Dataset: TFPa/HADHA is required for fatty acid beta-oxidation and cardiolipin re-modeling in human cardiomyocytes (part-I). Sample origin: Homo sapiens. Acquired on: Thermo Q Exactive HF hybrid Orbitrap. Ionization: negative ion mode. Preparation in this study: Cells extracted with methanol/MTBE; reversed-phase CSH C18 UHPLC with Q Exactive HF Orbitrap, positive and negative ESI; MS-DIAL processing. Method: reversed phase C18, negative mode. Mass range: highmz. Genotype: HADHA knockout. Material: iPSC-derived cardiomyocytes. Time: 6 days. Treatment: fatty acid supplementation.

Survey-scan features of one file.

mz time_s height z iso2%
1535.981 37 5.9e4 1 82
1912.236 37 3.1e4 1 56
1911.233 38 2.0e4 - -
1875.256 38 3.8e4 1 74
1560.025 38 2.5e4 1 48
1546.010 38 1.9e4 1 49
1385.037 62 2.3e4 1 77
1359.007 62 2.3e4 1 77
1383.054 62 2.0e4 1 -
1438.815 72 3.5e4 1 30
1416.834 73 2.9e4 1 34
1306.997 77 1.9e4 1 49
1282.998 77 3.0e4 - -
1284.000 78 2.8e4 - -
1258.994 78 2.2e4 1 47
1337.047 86 5.3e4 1 56
1335.069 86 3.3e4 1 -
1311.022 86 2.6e4 1 66
1420.057 86 2.5e4 1 -
1422.032 86 1.9e4 1 -
1395.009 86 1.9e4 1 -
1419.057 86 2.7e4 - -
1278.014 187 1.2e5 1 43
1284.031 187 9.8e4 1 36
1202.028 187 8.1e4 1 42
1360.018 187 7.9e4 1 35
1366.038 187 3.8e4 1 40
1584.267 187 3.7e4 1 54
1324.026 187 3.1e4 1 41
1502.264 187 2.9e4 1 51
1379.995 187 2.8e4 1 49
1295.987 187 2.7e4 1 83
1465.983 187 2.5e4 1 -
1318.006 187 2.5e4 1 35
1383.977 187 2.4e4 1 43
1442.027 187 2.4e4 1 35
1262.043 187 2.2e4 1 62
1590.284 187 2.1e4 1 52
1508.282 187 2.0e4 1 48
1271.998 187 2.0e4 1 43
1377.989 187 2.0e4 1 -
1666.275 187 1.9e4 1 59
1389.995 187 1.9e4 1 38
1213.984 187 1.8e4 1 70
1354.003 187 1.8e4 1 46
1242.020 187 1.9e4 1 45
1241.731 187 2.1e4 1 27
1216.632 199 4.0e4 1 19
1247.324 199 2.6e4 1 23
1517.499 199 1.9e4 1 49
1219.655 200 3.0e4 1 34
1874.771 200 2.2e4 1 -
1871.761 201 6.1e4 1 75
1834.724 201 2.3e4 - -
1785.724 201 2.2e4 1 77
1247.323 201 2.7e4 1 26
1517.500 201 2.7e4 1 35
1209.546 201 2.3e4 1 43
1215.630 202 4.0e4 - -
1676.853 202 1.8e4 1 22
1675.850 203 1.7e4 - -
1657.998 213 1.7e4 1 -
1584.981 213 2.7e4 - -
1509.966 214 2.8e4 1 67
1487.983 214 3.0e4 1 51
1583.976 214 2.8e4 - -
1581.953 215 1.9e4 1 -
1617.935 215 2.5e4 1 -
1641.986 215 2.7e4 1 56
1694.977 215 5.5e4 1 41
1639.035 215 4.8e4 - -
1660.016 215 3.3e4 1 60
1685.986 215 2.2e4 1 59
1692.003 215 7.5e4 1 58
1667.953 215 7.3e4 1 80
1631.976 215 5.4e4 1 -
1713.982 215 2.9e4 1 80
1774.013 215 2.5e4 1 53
1707.959 215 2.2e4 1 72
1476.993 215 3.7e4 1 47
1729.942 215 2.0e4 1 66
1773.992 215 2.0e4 1 68
1749.951 215 1.9e4 1 102
1636.010 217 7.1e4 1 98
1535.980 217 3.9e4 1 -
1452.993 217 1.7e4 1 42
1667.996 217 7.7e4 1 70
1408.929 217 5.5e4 1 38
1670.972 217 5.5e4 1 42
1640.039 217 4.4e4 1 -
1430.914 217 4.3e4 1 68
1695.016 217 3.4e4 - -
1705.945 217 3.0e4 1 -
1743.982 217 2.5e4 1 -
1663.011 217 2.4e4 - -
1513.998 217 1.3e5 1 43
1621.950 217 9.1e4 1 40
1638.988 217 6.5e4 - -
1382.904 217 5.4e4 1 68
1659.967 217 5.2e4 1 -
